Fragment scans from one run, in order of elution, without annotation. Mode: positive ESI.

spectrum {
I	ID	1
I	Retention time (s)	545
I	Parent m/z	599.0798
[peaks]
peak 389.2573 100
peak 117.0968 96
peak 175.1378 79
peak 447.2946 75
peak 505.3367 73
peak 563.3786 68
peak 479.2840 58
peak 596.0583 55
peak 595.3628 52
peak 363.2019 49
peak 331.2213 48
peak 233.1779 45
peak 99.0864 41
peak 371.2397 41
peak 537.3267 38
peak 313.2054 37
peak 133.0928 37
peak 380.2468 36
peak 541.3482 36
peak 421.2409 34
peak 454.2879 34
peak 186.1307 33
peak 596.3870 33
peak 396.2408 31
peak 89.0692 30
peak 157.1290 28
peak 390.2605 26
peak 448.2980 26
peak 177.1211 25
peak 595.6359 25
peak 425.2645 25
}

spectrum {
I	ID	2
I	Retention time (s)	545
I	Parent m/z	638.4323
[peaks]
peak 87.0512 100
peak 117.0987 39
peak 635.0832 35
peak 175.1386 31
peak 635.1503 30
peak 389.2531 25
peak 635.4204 24
peak 447.2902 24
peak 157.1286 22
peak 636.1509 22
peak 99.0890 16
peak 233.1829 16
peak 505.3394 16
peak 563.3785 16
peak 635.7346 14
peak 103.0451 14
peak 115.0823 14
peak 621.4208 14
peak 634.7516 13
peak 615.4033 12
peak 616.0770 12
peak 615.7415 10
peak 460.8120 10
peak 81.0375 10
peak 636.0695 10
peak 331.2171 9
peak 425.2558 9
peak 617.9136 9
peak 151.0723 9
peak 483.7882 9
peak 487.3251 9
peak 341.2023 8
}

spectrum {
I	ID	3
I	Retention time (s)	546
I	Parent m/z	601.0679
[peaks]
peak 601.0649 100
peak 389.2548 13
peak 447.2954 10
peak 505.3401 10
peak 117.0986 8
peak 175.1389 8
peak 331.2113 8
peak 595.3680 7
peak 99.0874 6
peak 233.1816 6
peak 396.2422 6
peak 563.3751 6
peak 598.3783 5
peak 313.2042 5
peak 133.0915 5
peak 371.2466 5
peak 483.3058 5
peak 541.3512 5
peak 425.2704 4
peak 115.0805 4
peak 479.2854 4
peak 421.2452 3
peak 598.0477 3
peak 454.2878 3
peak 512.3218 3
peak 503.3215 3
peak 537.3266 3
peak 363.2049 3
peak 87.0528 3
}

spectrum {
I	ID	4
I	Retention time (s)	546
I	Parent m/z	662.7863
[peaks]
peak 659.7671 100
peak 175.1369 93
peak 117.0986 82
peak 133.0927 78
peak 659.4286 62
peak 660.1017 57
peak 89.0680 47
peak 637.4074 46
peak 177.1174 44
peak 115.0797 41
peak 405.2467 39
peak 157.1299 36
peak 435.2561 33
peak 521.3333 30
peak 283.1775 30
peak 447.2950 30
peak 537.3344 28
peak 463.2918 28
peak 535.3456 28
peak 389.2539 27
peak 609.3868 27
peak 449.2697 27
peak 551.3389 27
peak 651.4291 26
peak 507.3310 25
peak 374.2277 25
peak 479.2877 24
peak 623.4029 24
peak 433.2731 23
peak 144.0822 22
peak 639.4108 21
}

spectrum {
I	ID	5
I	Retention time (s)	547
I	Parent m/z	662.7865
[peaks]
peak 117.0974 100
peak 133.0921 66
peak 659.7624 51
peak 175.1378 46
peak 660.0991 43
peak 115.0818 39
peak 659.4307 35
peak 89.0673 35
peak 144.0844 34
peak 177.1169 33
peak 157.1286 33
peak 87.0510 30
peak 447.2981 26
peak 505.3374 25
peak 389.2480 25
peak 521.3340 25
peak 349.1886 24
peak 405.2535 24
peak 331.2089 22
peak 463.2891 20
peak 421.2413 20
peak 507.3116 20
peak 377.2194 20
peak 99.0875 20
peak 319.1791 19
peak 563.3508 18
}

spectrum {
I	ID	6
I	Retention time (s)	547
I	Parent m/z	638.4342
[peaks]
peak 635.0875 100
peak 87.0518 99
peak 117.0964 97
peak 635.4177 71
peak 505.3392 56
peak 175.1389 47
peak 447.2967 42
peak 634.7567 40
peak 389.2554 40
peak 133.0917 39
peak 635.7483 37
peak 331.2151 35
peak 617.4083 34
peak 621.4194 33
peak 313.2042 31
peak 615.3961 30
peak 157.1277 30
peak 390.2486 29
peak 479.2493 29
peak 177.1180 29
peak 617.9111 26
peak 636.0906 26
peak 103.0441 26
peak 636.1417 25
peak 563.3773 25
peak 115.0822 24
peak 537.2909 24
peak 233.1783 23
peak 505.3056 23
peak 363.1695 21
peak 419.2627 21
}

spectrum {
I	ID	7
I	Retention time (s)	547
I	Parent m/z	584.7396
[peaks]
peak 117.0974 100
peak 582.3719 87
peak 389.2575 70
peak 447.3000 63
peak 505.3353 58
peak 582.8715 57
peak 299.1431 51
peak 581.7166 37
peak 377.2158 35
peak 177.1178 34
peak 175.1378 34
peak 581.3793 31
peak 133.0894 30
peak 313.2008 28
peak 186.1305 27
peak 490.8202 26
peak 435.2607 26
peak 233.1773 25
peak 301.1603 25
peak 487.3284 25
peak 331.2132 25
peak 493.3023 24
peak 563.3808 23
peak 87.0534 23
peak 157.1075 22
peak 448.2935 21
peak 506.3360 21
peak 99.0852 20
peak 317.1717 20
peak 490.3194 19
peak 548.3558 19
peak 403.2498 18
}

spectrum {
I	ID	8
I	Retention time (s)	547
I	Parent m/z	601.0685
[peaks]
peak 601.0660 100
peak 447.2938 18
peak 117.0972 13
peak 505.3351 12
peak 389.2560 12
peak 133.0931 10
peak 313.2004 9
peak 331.2113 8
peak 595.3666 7
peak 157.1270 7
peak 563.3806 7
peak 390.2577 6
peak 421.2485 6
peak 599.4164 6
peak 89.0664 6
peak 479.2917 5
peak 512.3176 5
peak 454.2911 5
peak 255.1635 5
peak 363.1964 4
peak 81.0405 4
peak 448.2956 4
peak 291.2203 4
peak 144.0841 4
peak 115.0802 4
peak 405.2194 4
peak 175.1325 4
peak 186.1332 4
}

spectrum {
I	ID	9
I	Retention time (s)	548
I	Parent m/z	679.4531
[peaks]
peak 679.4513 100
peak 677.4167 19
peak 117.0971 19
peak 447.2964 15
peak 505.3372 12
peak 389.2516 11
peak 233.1799 10
peak 133.0922 10
peak 563.3772 10
peak 455.2753 9
peak 597.3470 8
peak 175.1403 8
peak 157.1282 7
peak 655.3909 7
peak 481.2633 7
peak 115.0812 7
peak 600.3770 7
peak 621.4103 7
peak 177.1151 6
peak 99.0863 6
peak 542.3401 6
peak 676.4332 6
peak 677.0977 6
peak 87.0517 5
peak 677.0630 5
peak 371.2489 5
peak 571.8607 5
peak 313.2036 5
peak 89.0671 5
peak 484.2896 5
peak 677.7534 4
peak 624.4251 4
peak 455.7816 4
}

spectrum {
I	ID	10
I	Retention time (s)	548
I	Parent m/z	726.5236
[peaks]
peak 175.1385 100
peak 117.0976 100
peak 447.2957 96
peak 505.3377 87
peak 389.2548 83
peak 563.3768 81
peak 723.1423 47
peak 621.4194 45
peak 157.1271 44
peak 233.1797 41
peak 679.4581 38
peak 99.0872 35
peak 115.0818 35
peak 723.4746 32
peak 186.1284 29
peak 331.2135 29
peak 133.0926 28
peak 313.2025 27
peak 108.0920 25
peak 722.8030 21
peak 724.7932 21
peak 680.4638 20
peak 371.2454 20
peak 506.3420 20
peak 448.2972 19
peak 118.1015 19
peak 622.4207 19
peak 390.2563 17
peak 87.0507 16
peak 291.2185 16
peak 564.3853 15
peak 215.1672 15
peak 177.1233 15
peak 487.3296 14
peak 429.2874 13
peak 503.3203 12
}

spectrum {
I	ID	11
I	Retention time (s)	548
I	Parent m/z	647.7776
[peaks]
peak 117.0970 100
peak 645.0870 84
peak 133.0917 81
peak 644.7577 77
peak 175.1377 75
peak 645.4276 74
peak 389.2541 71
peak 447.2792 57
peak 177.1177 50
peak 623.4036 44
peak 563.3702 42
peak 313.2033 41
peak 89.0666 40
peak 87.0518 38
peak 361.2211 37
peak 99.0872 36
peak 233.1794 35
peak 593.3904 35
peak 505.3282 35
peak 535.3478 34
peak 621.4180 33
peak 157.1289 33
peak 419.2595 33
peak 186.1281 32
peak 375.2405 32
peak 435.2563 32
peak 523.3044 31
peak 609.3844 31
}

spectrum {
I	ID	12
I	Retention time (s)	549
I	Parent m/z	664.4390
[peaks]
peak 664.4390 100
peak 447.2962 12
peak 389.2542 11
peak 117.0968 11
peak 175.1378 9
peak 133.0923 8
peak 505.3383 7
peak 563.3721 6
peak 89.0674 6
peak 157.1294 6
peak 621.4244 6
peak 99.0876 5
peak 166.0949 5
peak 313.2018 5
peak 611.3641 5
peak 404.2419 4
peak 462.2860 4
peak 144.0810 4
peak 233.1790 4
peak 437.2387 4
peak 491.3156 4
peak 506.3400 4
peak 115.0824 4
peak 433.2722 3
peak 661.4128 3
peak 177.1177 3
peak 599.4255 3
peak 662.7253 3
peak 87.0510 3
peak 549.3529 3
peak 375.2408 3
peak 331.2113 3
peak 405.2473 3
peak 186.1290 3
peak 662.4189 3
}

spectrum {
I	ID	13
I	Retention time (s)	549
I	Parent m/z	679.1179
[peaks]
peak 679.1152 100
peak 117.0975 13
peak 389.2534 12
peak 505.3377 12
peak 677.4108 11
peak 563.3754 10
peak 175.1384 9
peak 233.1783 9
peak 447.3001 9
peak 99.0873 6
peak 115.0822 6
peak 157.1292 6
peak 621.4241 6
peak 655.3864 6
peak 133.0910 5
peak 177.1145 5
peak 600.3786 5
peak 426.2527 4
peak 484.2993 4
peak 597.3479 4
peak 549.3563 4
peak 677.0768 4
peak 455.2708 4
peak 676.4256 4
peak 600.8792 4
peak 87.0506 4
peak 455.7788 4
peak 144.0827 3
peak 513.3149 3
peak 665.4385 3
peak 658.4219 3
peak 461.2852 3
peak 564.3811 3
}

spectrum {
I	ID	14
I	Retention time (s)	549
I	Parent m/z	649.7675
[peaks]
peak 649.7653 100
peak 389.2508 8
peak 133.0921 8
peak 117.0982 7
peak 447.2975 7
peak 505.3379 7
peak 99.0870 6
peak 115.0823 5
peak 233.1789 5
peak 175.1392 5
peak 647.4048 5
peak 87.0512 5
peak 621.4161 4
peak 419.2566 4
peak 647.0812 4
peak 563.3799 4
peak 405.2538 4
peak 157.1298 3
peak 331.2115 3
peak 535.3531 3
peak 81.0385 3
peak 418.2619 3
peak 349.1881 3
peak 449.2751 3
peak 177.1152 3
peak 382.2306 3
}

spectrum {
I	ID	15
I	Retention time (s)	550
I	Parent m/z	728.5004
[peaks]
peak 728.4990 100
peak 447.2963 9
peak 117.0978 7
peak 505.3369 7
peak 389.2534 7
peak 563.3787 5
peak 175.1377 5
peak 621.4200 4
peak 679.4626 4
peak 233.1791 3
peak 186.1299 3
peak 157.1268 3
peak 564.3813 3
peak 313.2024 2
peak 133.0929 2
peak 331.2138 2
peak 390.2566 2
peak 622.4236 2
peak 506.3377 2
peak 157.1116 2
peak 680.4629 2
peak 448.2985 2
peak 99.0868 1
peak 503.3232 1
peak 215.1509 1
peak 81.0393 1
peak 371.2444 1
peak 177.1201 1
peak 429.2849 1
peak 89.0677 1
peak 115.0829 1
peak 487.3303 1
peak 561.3674 1
peak 726.8043 1
peak 176.1419 1
peak 653.4069 1
}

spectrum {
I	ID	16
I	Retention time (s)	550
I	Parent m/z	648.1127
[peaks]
peak 389.2512 100
peak 117.0975 94
peak 447.2861 79
peak 175.1375 74
peak 645.0871 67
peak 505.3387 67
peak 563.3773 61
peak 157.1280 55
peak 625.3749 50
peak 644.7593 50
peak 621.4130 49
peak 509.2962 39
peak 133.0927 37
peak 115.0806 36
peak 393.2118 36
peak 99.0870 35
peak 87.0506 34
peak 607.4094 30
peak 469.2915 29
peak 645.7511 27
peak 313.2039 27
peak 89.0673 26
peak 177.1179 26
peak 567.3305 25
peak 433.2753 25
peak 623.4000 24
peak 639.3884 24
peak 609.3958 24
peak 353.2038 23
peak 291.2180 23
peak 451.2523 23
peak 549.3580 23
}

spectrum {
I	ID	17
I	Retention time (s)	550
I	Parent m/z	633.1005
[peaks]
peak 630.0847 100
peak 630.7529 88
peak 133.0931 86
peak 117.0979 73
peak 630.4182 66
peak 447.2925 63
peak 389.2485 61
peak 175.1364 56
peak 505.3333 53
peak 115.0821 52
peak 87.0505 51
peak 99.0878 41
peak 89.0659 34
peak 593.3859 32
peak 313.1989 31
peak 563.3713 31
peak 157.1290 30
peak 177.1189 29
peak 631.3951 28
peak 349.1896 28
peak 391.2328 28
peak 621.4158 27
peak 565.3586 27
peak 395.2465 26
peak 255.1615 25
peak 579.3711 25
peak 506.3335 24
peak 449.2728 24
peak 623.3943 23
peak 580.3763 21
}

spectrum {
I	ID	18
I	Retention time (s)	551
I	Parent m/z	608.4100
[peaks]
peak 605.7330 100
peak 605.4050 99
peak 447.2962 64
peak 606.0695 61
peak 117.0963 58
peak 389.2557 45
peak 606.4106 45
peak 87.0514 39
peak 563.3766 37
peak 505.3354 32
peak 391.1941 32
peak 89.0662 26
peak 449.2363 26
peak 175.1370 24
peak 526.3140 24
peak 439.2628 24
peak 233.1806 24
peak 590.7236 20
peak 497.3203 20
peak 507.2828 20
peak 313.2058 19
peak 586.0530 18
peak 103.0455 18
peak 133.0895 18
peak 605.0461 17
peak 438.2872 15
peak 331.2129 14
peak 606.8911 14
peak 606.6342 14
}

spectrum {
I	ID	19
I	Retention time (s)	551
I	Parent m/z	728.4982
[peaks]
peak 728.4985 100
peak 117.0973 8
peak 447.2944 7
peak 505.3326 7
peak 389.2531 6
peak 563.3776 5
peak 621.4191 5
peak 175.1378 4
peak 679.4600 4
peak 233.1795 4
peak 186.1302 3
peak 331.2113 3
peak 506.3387 3
peak 99.0868 2
peak 157.1103 2
peak 115.0810 2
peak 157.1267 2
peak 622.4239 2
peak 87.0517 2
peak 564.3754 2
peak 448.2995 2
peak 215.1487 2
peak 313.2022 2
peak 680.4587 1
peak 144.0827 1
peak 133.0916 1
peak 371.2431 1
peak 255.1599 1
peak 89.0661 1
peak 177.1183 1
peak 429.2822 1
peak 725.4648 1
peak 390.2605 1
peak 681.4442 1
peak 387.2361 1
peak 726.7951 1
}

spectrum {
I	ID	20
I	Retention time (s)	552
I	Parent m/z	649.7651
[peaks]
peak 649.7637 100
peak 505.3363 9
peak 389.2526 9
peak 447.2936 8
peak 117.0972 8
peak 393.2137 7
peak 563.3749 6
peak 625.3730 6
peak 621.4218 6
peak 175.1396 5
peak 99.0882 5
peak 133.0924 5
peak 567.3350 4
peak 157.1288 4
peak 506.3398 4
peak 331.2118 4
peak 440.2654 4
peak 87.0523 4
peak 556.3470 3
peak 585.3779 3
peak 451.2527 3
peak 527.3318 3
peak 647.4030 3
peak 382.2314 3
peak 440.7690 3
peak 647.4385 3
peak 498.3130 3
peak 115.0831 3
peak 353.2082 3
peak 622.4216 3
peak 509.2984 3
peak 491.3214 3
}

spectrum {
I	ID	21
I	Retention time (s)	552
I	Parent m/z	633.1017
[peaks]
peak 447.2928 100
peak 175.1382 95
peak 117.0967 76
peak 133.0919 73
peak 621.4213 69
peak 505.3297 64
peak 630.4136 61
peak 389.2480 60
peak 371.2407 55
peak 407.2236 48
peak 630.0801 47
peak 563.3744 46
peak 87.0522 45
peak 630.7499 45
peak 331.2113 41
peak 157.1257 40
peak 581.3557 38
peak 349.1900 36
peak 629.7492 36
peak 523.3148 34
peak 115.0839 33
peak 313.2009 33
peak 177.1199 33
peak 491.3127 32
peak 476.2945 30
peak 593.3821 30
peak 390.2512 30
peak 99.0879 30
peak 503.3210 30
peak 233.1807 29
peak 361.2239 28
peak 418.2581 27
peak 433.2824 27
peak 89.0673 27
peak 419.2654 27
peak 595.3742 27
}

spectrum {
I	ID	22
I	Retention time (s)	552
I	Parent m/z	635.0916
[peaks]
peak 635.0884 100
peak 447.2897 10
peak 117.0975 9
peak 389.2505 9
peak 175.1373 9
peak 505.3318 7
peak 133.0923 7
peak 563.3796 6
peak 621.4166 5
peak 632.1577 5
peak 331.2068 5
peak 87.0517 5
peak 407.2312 5
peak 349.1884 4
peak 632.4191 4
peak 632.0675 4
peak 233.1810 4
peak 631.9096 4
peak 157.1278 3
peak 89.0672 3
peak 157.1104 3
peak 534.3348 3
peak 549.3622 3
peak 313.2070 3
peak 476.3008 3
peak 465.2634 3
peak 115.0834 3
peak 633.1592 3
peak 433.2757 3
}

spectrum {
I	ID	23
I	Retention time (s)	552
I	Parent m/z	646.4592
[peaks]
peak 644.4213 100
peak 644.0840 87
peak 447.2936 60
peak 644.7523 60
peak 505.3340 42
peak 389.2541 41
peak 175.1396 36
peak 117.0970 35
peak 563.3733 34
peak 621.4168 31
peak 393.2121 28
peak 411.2508 22
peak 451.2545 20
peak 133.0909 19
peak 313.2023 16
peak 331.2145 16
peak 567.3377 16
peak 233.1787 16
peak 371.2428 15
peak 157.1266 15
peak 157.1088 14
peak 620.4153 14
peak 643.1673 13
peak 99.0869 13
peak 186.1307 13
peak 498.3118 13
peak 509.2998 13
peak 506.3389 12
peak 527.3304 12
peak 87.0515 12
peak 469.2983 12
}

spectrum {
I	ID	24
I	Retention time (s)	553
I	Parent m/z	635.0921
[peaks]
peak 635.0901 100
peak 447.2932 13
peak 505.3360 11
peak 389.2493 11
peak 117.0981 10
peak 563.3714 9
peak 175.1403 7
peak 87.0521 5
peak 331.2100 5
peak 418.2608 5
peak 621.4135 5
peak 349.1863 4
peak 632.1641 4
peak 133.0917 4
peak 534.3402 4
peak 632.4086 4
peak 465.2687 3
peak 81.0390 3
peak 581.3500 3
peak 313.2072 3
peak 407.2307 3
peak 371.2398 3
peak 177.1165 3
peak 115.0810 3
peak 438.2917 3
peak 448.2958 3
peak 534.8433 3
peak 157.1282 3
peak 523.3136 3
peak 632.9279 3
peak 99.0883 3
peak 476.3036 3
peak 351.2239 3
peak 631.9079 3
peak 433.2817 3
}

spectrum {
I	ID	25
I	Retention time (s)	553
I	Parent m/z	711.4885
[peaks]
peak 117.0977 100
peak 708.4644 76
peak 133.0928 70
peak 708.1246 64
peak 175.1375 63
peak 708.7974 59
peak 99.0876 52
peak 177.1187 46
peak 157.1288 46
peak 89.0673 45
peak 115.0821 41
peak 623.4012 34
peak 233.1790 34
peak 709.4850 32
peak 637.4146 30
peak 87.0506 30
peak 653.4125 29
peak 144.0838 28
peak 709.1433 26
peak 389.2433 25
peak 593.3987 24
peak 695.4565 24
peak 683.4224 24
peak 707.7898 24
peak 447.2918 23
peak 595.3658 23
peak 697.4363 23
peak 520.3260 23
peak 393.2171 22
peak 463.2908 21
peak 451.2525 21
peak 352.2258 21
peak 681.4395 21
peak 549.3367 20
peak 667.4259 20
}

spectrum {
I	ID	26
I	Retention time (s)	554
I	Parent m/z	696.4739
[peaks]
peak 117.0980 100
peak 693.4550 89
peak 693.7932 87
peak 175.1387 75
peak 694.1252 75
peak 177.1165 62
peak 133.0921 61
peak 693.1194 47
peak 157.1287 41
peak 89.0670 40
peak 115.0825 38
peak 505.3350 38
peak 447.2853 36
peak 449.2741 35
peak 333.1939 34
peak 99.0865 33
peak 389.2483 33
peak 233.1773 33
peak 435.2523 33
peak 391.2373 32
peak 403.2490 32
peak 681.4446 31
peak 87.0520 31
peak 651.4358 31
peak 694.4484 30
peak 667.4243 30
peak 623.3965 28
peak 521.3302 27
peak 432.2756 27
peak 477.3051 26
peak 609.3811 25
peak 144.0817 25
peak 151.0915 24
peak 425.2653 24
peak 637.4141 24
peak 639.4050 24
}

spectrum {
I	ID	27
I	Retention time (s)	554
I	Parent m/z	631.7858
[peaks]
peak 629.7448 100
peak 629.4088 59
peak 630.0809 56
peak 447.2950 54
peak 505.3322 48
peak 117.0971 43
peak 389.2500 41
peak 175.1396 38
peak 563.3755 38
peak 133.0916 28
peak 621.4170 27
peak 331.2138 23
peak 349.1860 19
peak 523.3181 18
peak 157.1266 18
peak 99.0870 18
peak 407.2250 16
peak 581.3465 16
peak 476.2978 15
peak 233.1792 15
peak 371.2424 15
peak 313.2020 14
peak 89.0668 13
peak 390.2529 12
peak 476.7997 12
peak 87.0531 12
peak 433.2809 12
peak 177.1157 12
peak 186.1312 12
peak 622.4241 11
peak 360.2117 11
}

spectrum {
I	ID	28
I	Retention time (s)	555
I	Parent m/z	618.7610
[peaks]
peak 447.2960 100
peak 505.3385 74
peak 117.0974 68
peak 175.1376 67
peak 389.2539 67
peak 615.7368 55
peak 595.3690 48
peak 563.3763 47
peak 99.0875 45
peak 313.2030 45
peak 615.4014 42
peak 89.0666 41
peak 133.0938 40
peak 157.1288 39
peak 331.2136 37
peak 233.1806 36
peak 425.2632 35
peak 483.3047 34
peak 479.2872 31
peak 157.1096 27
peak 363.2018 27
peak 487.3291 26
peak 421.2459 25
peak 197.1209 23
peak 537.3214 23
peak 380.2471 23
peak 305.1600 23
peak 512.3261 22
peak 538.3386 21
peak 491.3210 21
}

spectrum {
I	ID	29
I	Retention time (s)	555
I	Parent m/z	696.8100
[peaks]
peak 117.0979 100
peak 133.0924 88
peak 693.4552 84
peak 99.0860 71
peak 175.1389 67
peak 157.1279 51
peak 693.7902 49
peak 115.0820 47
peak 389.2513 40
peak 233.1790 39
peak 177.1203 35
peak 89.0656 32
peak 166.0962 31
peak 667.4257 31
peak 425.2652 30
peak 625.3777 30
peak 621.4115 29
peak 449.2757 29
peak 694.1177 29
peak 468.2972 28
peak 565.3540 27
peak 693.1190 26
peak 87.0515 26
peak 432.2811 25
peak 505.3397 25
peak 679.4476 23
peak 144.0831 23
peak 507.3181 23
peak 563.3761 23
peak 377.2219 22
peak 521.3292 22
}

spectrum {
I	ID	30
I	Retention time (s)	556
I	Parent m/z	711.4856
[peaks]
peak 117.0987 100
peak 708.1315 97
peak 175.1394 61
peak 707.7938 60
peak 708.4575 56
peak 133.0917 52
peak 115.0819 44
peak 389.2556 43
peak 177.1180 43
peak 709.4636 41
peak 505.3337 38
peak 233.1788 36
peak 447.2979 33
peak 89.0669 33
peak 679.4515 32
peak 87.0522 30
peak 535.3415 27
peak 157.1295 27
peak 506.3165 26
peak 99.0889 25
peak 563.3758 25
peak 621.4205 25
peak 491.3197 22
peak 681.4402 22
peak 699.4164 21
peak 583.3326 20
peak 709.1309 19
peak 651.4268 19
peak 527.3307 19
peak 291.2243 19
peak 448.7731 19
peak 695.4594 19
peak 623.3925 19
peak 553.3251 18
peak 607.4023 18
peak 525.2928 18
}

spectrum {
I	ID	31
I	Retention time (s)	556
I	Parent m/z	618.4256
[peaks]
peak 615.0703 100
peak 447.2966 80
peak 117.0969 77
peak 389.2552 73
peak 615.4011 64
peak 175.1388 63
peak 505.3363 62
peak 563.3770 47
peak 363.2015 44
peak 615.7374 43
peak 396.2451 39
peak 313.2035 39
peak 595.3680 38
peak 133.0918 31
peak 157.1277 31
peak 371.2437 31
peak 89.0675 31
peak 454.2847 30
peak 233.1803 29
peak 115.0821 27
peak 367.2218 27
peak 537.3264 25
peak 331.2131 24
peak 479.2854 23
peak 177.1192 22
peak 305.1609 21
peak 186.1291 19
peak 570.3654 19
peak 483.3093 19
peak 99.0874 18
}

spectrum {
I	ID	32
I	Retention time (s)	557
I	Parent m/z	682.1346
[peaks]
peak 117.0972 100
peak 679.1127 81
peak 679.4496 78
peak 133.0907 50
peak 678.7809 49
peak 175.1388 47
peak 89.0668 47
peak 233.1793 39
peak 505.3317 32
peak 87.0508 31
peak 447.2911 31
peak 157.1285 28
peak 177.1147 27
peak 651.4277 27
peak 419.2638 25
peak 144.0839 25
peak 151.0902 22
peak 667.4250 22
peak 99.0870 22
peak 115.0833 21
peak 477.3020 21
peak 535.3439 21
peak 391.2322 20
peak 621.4168 20
peak 521.3353 20
peak 609.3935 20
peak 623.3969 19
peak 433.2741 19
peak 637.4146 18
peak 305.1598 18
}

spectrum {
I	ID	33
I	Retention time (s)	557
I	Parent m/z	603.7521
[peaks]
peak 447.2972 100
peak 389.2532 74
peak 117.0970 67
peak 505.3362 56
peak 563.3738 56
peak 175.1399 51
peak 600.7300 50
peak 133.0925 40
peak 432.2701 40
peak 377.2166 34
peak 313.2014 32
peak 493.2999 31
peak 435.2624 29
peak 233.1775 28
peak 601.3972 27
peak 600.3936 26
peak 331.2114 26
peak 380.2480 25
peak 601.0566 23
peak 371.2437 23
peak 403.2534 23
peak 177.1175 21
peak 186.1280 21
peak 432.7752 21
peak 461.2944 21
peak 551.3457 21
peak 374.2290 20
peak 506.3314 19
peak 491.3208 19
peak 548.3619 19
peak 490.3094 19
peak 564.3849 18
}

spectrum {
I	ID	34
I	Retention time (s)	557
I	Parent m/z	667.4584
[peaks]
peak 664.4390 100
peak 87.0523 61
peak 664.1021 51
peak 664.7720 42
peak 117.0965 37
peak 665.1138 34
peak 99.0875 29
peak 175.1382 25
peak 157.1287 25
peak 447.2902 22
peak 177.1170 22
peak 89.0651 20
peak 505.3160 19
peak 389.2524 19
peak 419.2608 17
peak 565.3544 17
peak 651.4355 16
peak 637.4167 15
peak 623.3920 15
peak 435.2596 15
peak 535.3430 15
peak 133.0926 15
peak 491.3189 15
peak 653.4120 15
peak 233.1795 15
peak 425.2649 14
peak 461.2891 14
peak 665.4395 14
peak 449.2726 14
}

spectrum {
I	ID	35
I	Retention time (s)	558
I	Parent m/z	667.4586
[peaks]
peak 664.4426 100
peak 87.0514 93
peak 664.1017 83
peak 117.0977 79
peak 175.1396 68
peak 664.7730 60
peak 233.1788 46
peak 99.0880 45
peak 133.0914 44
peak 115.0813 43
peak 447.2951 43
peak 389.2494 39
peak 646.9314 38
peak 177.1181 35
peak 665.1085 34
peak 89.0662 33
peak 157.1282 32
peak 621.4183 32
peak 463.2947 31
peak 449.2768 30
peak 665.4480 30
peak 347.2102 28
peak 477.3113 28
peak 609.3823 28
peak 651.4274 28
peak 391.2299 26
peak 593.3980 25
peak 565.3596 24
peak 435.2607 24
}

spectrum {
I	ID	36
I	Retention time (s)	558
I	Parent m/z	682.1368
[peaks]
peak 679.4503 100
peak 117.0974 82
peak 175.1377 81
peak 133.0926 77
peak 447.2911 64
peak 679.1179 57
peak 389.2526 56
peak 233.1798 49
peak 563.3718 48
peak 505.3300 47
peak 177.1172 46
peak 611.3619 46
peak 87.0528 45
peak 491.3125 43
peak 678.7764 42
peak 115.0816 41
peak 680.4760 41
peak 621.4125 39
peak 437.2353 38
peak 651.4291 38
peak 157.1265 36
peak 419.2651 34
peak 144.0849 34
peak 89.0675 33
peak 665.4411 33
peak 99.0862 32
peak 678.4504 31
peak 679.7849 31
peak 313.2062 31
peak 433.2727 30
peak 679.9437 30
peak 521.3304 29
peak 593.3877 28
peak 639.3975 27
peak 669.4044 26
peak 393.2086 25
}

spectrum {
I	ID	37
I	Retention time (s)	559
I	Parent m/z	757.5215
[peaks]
peak 757.5214 100
peak 117.0970 9
peak 447.2958 9
peak 505.3368 8
peak 563.3785 7
peak 175.1377 6
peak 621.4202 6
peak 389.2522 6
peak 233.1792 5
peak 186.1293 4
peak 679.4614 4
peak 737.5035 3
peak 99.0873 3
peak 157.1098 3
peak 157.1286 2
peak 622.4207 2
peak 313.2029 2
peak 564.3764 2
peak 331.2139 2
peak 680.4603 2
peak 738.5048 2
peak 133.0910 2
peak 371.2401 2
peak 87.0521 1
peak 115.0814 1
peak 448.2948 1
peak 506.3365 1
peak 215.1499 1
peak 244.1720 1
peak 291.2230 1
peak 390.2542 1
peak 429.2848 1
peak 503.3210 1
peak 755.4745 1
peak 273.1926 1
peak 619.4084 1
}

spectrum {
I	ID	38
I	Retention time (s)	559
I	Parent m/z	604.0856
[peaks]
peak 389.2528 100
peak 447.2953 96
peak 505.3340 94
peak 600.7260 83
peak 175.1380 82
peak 117.0972 61
peak 563.3768 58
peak 435.2585 56
peak 490.3172 54
peak 461.2970 48
peak 313.2008 46
peak 433.2801 41
peak 133.0909 40
peak 87.0509 39
peak 331.2140 39
peak 519.3366 38
peak 493.3040 36
peak 551.3422 36
peak 319.1770 33
peak 374.2328 33
peak 377.2204 32
peak 390.2568 32
peak 157.1088 32
peak 432.7742 30
peak 371.2471 30
peak 255.1563 30
peak 601.0628 28
peak 432.2710 28
peak 99.0878 27
peak 490.8193 27
peak 506.3414 27
}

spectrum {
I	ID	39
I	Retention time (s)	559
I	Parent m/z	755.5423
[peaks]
peak 117.0980 100
peak 175.1386 81
peak 447.2935 73
peak 621.4208 60
peak 389.2534 60
peak 563.3768 59
peak 505.3354 55
peak 679.4608 43
peak 737.5004 38
peak 157.1272 35
peak 233.1805 33
peak 99.0865 29
peak 115.0812 28
peak 186.1297 28
peak 313.2011 28
peak 157.1101 27
peak 331.2101 26
peak 751.8248 21
peak 133.0922 21
peak 215.1523 21
peak 752.1552 21
peak 177.1188 17
peak 371.2454 17
peak 564.3799 17
peak 87.0511 17
peak 622.4231 16
peak 291.2205 16
peak 506.3391 15
peak 108.0924 14
peak 429.2852 14
peak 448.2961 14
peak 680.4603 13
peak 738.5084 13
peak 255.1585 12
peak 752.5015 11
peak 166.0957 10
}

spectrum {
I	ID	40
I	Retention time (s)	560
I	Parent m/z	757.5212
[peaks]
peak 757.5218 100
peak 447.2958 9
peak 117.0976 8
peak 505.3359 8
peak 563.3796 6
peak 175.1392 6
peak 389.2536 6
peak 621.4191 5
peak 186.1301 5
peak 679.4628 5
peak 737.5015 4
peak 233.1795 3
peak 157.1289 3
peak 99.0875 3
peak 331.2133 3
peak 215.1495 2
peak 564.3843 2
peak 622.4268 2
peak 157.1104 2
peak 506.3402 2
peak 313.2017 2
peak 115.0811 2
peak 371.2422 2
peak 680.4647 2
peak 177.1190 2
peak 87.0508 2
peak 738.5037 1
peak 561.3683 1
peak 133.0913 1
peak 429.2839 1
peak 448.3008 1
peak 390.2573 1
peak 291.2195 1
peak 755.4765 1
peak 244.1700 1
peak 739.4968 1
}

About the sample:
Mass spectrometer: impact
Study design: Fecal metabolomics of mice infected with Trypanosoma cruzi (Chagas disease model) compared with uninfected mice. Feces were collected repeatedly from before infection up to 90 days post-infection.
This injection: method: LC-MS C18 positive ESI, maXis Impact; run type: pooled QC
Accession: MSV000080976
